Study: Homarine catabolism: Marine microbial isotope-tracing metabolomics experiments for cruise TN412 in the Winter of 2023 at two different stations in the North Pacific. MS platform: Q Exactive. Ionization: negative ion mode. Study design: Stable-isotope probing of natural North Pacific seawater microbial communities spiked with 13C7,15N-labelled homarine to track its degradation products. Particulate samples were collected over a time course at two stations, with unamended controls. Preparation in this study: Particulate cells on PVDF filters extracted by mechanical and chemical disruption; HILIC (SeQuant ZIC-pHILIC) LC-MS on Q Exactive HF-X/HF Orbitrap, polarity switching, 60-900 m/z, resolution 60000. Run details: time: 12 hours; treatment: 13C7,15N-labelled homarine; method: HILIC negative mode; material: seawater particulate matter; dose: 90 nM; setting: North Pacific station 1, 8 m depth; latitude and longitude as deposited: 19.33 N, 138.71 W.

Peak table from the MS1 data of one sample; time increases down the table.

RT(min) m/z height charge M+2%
17.81 134.894 1.1e5 - -
17.81 61.027 6.5e4 - -
17.81 61.004 5.4e4 - -
17.83 196.885 3.5e4 - -
17.83 143.915 3.1e4 - -
17.83 190.918 2.6e4 - -
17.83 93.017 2.1e4 - -
17.84 114.933 8.4e4 - -
17.84 143.071 3.0e4 - -
17.84 91.039 2.0e4 - -
17.86 99.925 7.9e4 - -
17.86 128.034 1.5e4 - -
17.87 118.040 5.1e4 - -
17.87 98.966 4.3e4 - -
17.87 136.051 4.2e4 - -
17.87 121.051 3.9e4 - -
17.87 171.067 3.5e4 - -
17.87 264.899 3.3e4 - -
17.87 90.009 3.3e4 - -
17.87 244.906 2.6e4 - -
17.89 123.901 4.1e4 - -
17.89 78.958 2.7e4 - -
17.91 122.035 3.1e4 - -
17.92 61.007 3.3e4 - -
17.92 96.976 2.6e4 - -
17.95 61.001 1.8e5 - -
18.00 93.008 3.7e4 - -
18.02 107.035 1.5e5 - -
18.02 148.051 4.5e4 - -
18.02 163.062 3.9e4 - -
18.02 131.035 3.1e4 - -
18.02 114.935 2.8e4 - -
18.03 98.966 7.1e4 - -
18.03 283.629 3.6e4 - -
18.03 165.040 2.0e4 - -
18.05 214.080 1.1e5 - -
18.05 234.916 4.4e4 - -
18.05 140.965 3.6e4 - -
18.07 92.049 1.1e5 - -
18.07 61.036 7.0e4 - -
18.08 157.011 5.3e4 - -
18.08 160.964 3.5e4 - -
18.08 78.958 3.0e4 - -
18.08 276.901 2.4e4 - -
18.10 93.033 2.0e5 - -
18.10 61.027 5.8e4 - -
18.10 190.943 4.2e4 - -
18.10 68.024 3.3e4 - -
18.10 114.019 3.0e4 - -
18.10 134.918 2.0e4 - -
18.11 82.960 3.2e4 - -
18.11 93.019 2.6e4 - -
18.13 96.008 3.2e4 - -
18.13 172.916 3.2e4 - -
18.15 82.040 3.3e4 - -
18.15 138.940 2.6e4 - -
18.16 61.005 7.1e4 - -
18.18 148.051 4.5e4 - -
18.19 123.901 3.2e4 - -
18.19 94.029 2.6e4 - -
18.21 80.011 4.2e4 - -
18.21 143.071 3.9e4 - -
18.21 82.960 3.2e4 - -
18.23 98.966 7.0e4 - -
18.23 61.036 6.8e4 - -
18.23 78.918 4.2e4 - -
18.23 96.976 2.7e4 - -
18.24 112.998 3.5e4 - -
18.24 182.931 1.8e4 - -
18.26 135.970 3.2e4 - -
18.27 118.040 4.3e4 - -
18.27 61.009 4.1e4 - -
18.27 130.040 4.1e4 - -
18.27 87.019 2.8e4 - -
18.27 148.112 2.6e4 - -
18.31 61.017 9.5e4 - -
18.31 71.013 3.7e4 - -
18.34 91.029 1.3e5 - -
18.34 145.051 6.2e4 - -
18.34 209.009 3.5e4 - -
18.34 90.009 3.3e4 - -
18.35 132.056 1.2e5 - -
18.35 262.908 6.0e4 - -
18.35 196.976 5.6e4 - -
18.35 121.051 4.6e4 - -
18.35 93.008 3.7e4 - -
18.35 131.035 3.5e4 - -
18.35 105.045 3.5e4 - -
18.35 165.019 2.8e4 - -
18.37 123.901 3.6e4 - -
18.37 96.976 2.7e4 - -
18.38 156.942 2.0e5 - -
18.38 109.040 1.8e5 - -
18.38 92.024 7.7e4 - -
18.38 82.029 5.4e4 - -
18.38 136.051 4.7e4 - -
18.38 134.035 4.6e4 - -
18.38 180.958 3.9e4 - -
18.38 122.035 3.9e4 - -
18.38 110.035 3.3e4 - -
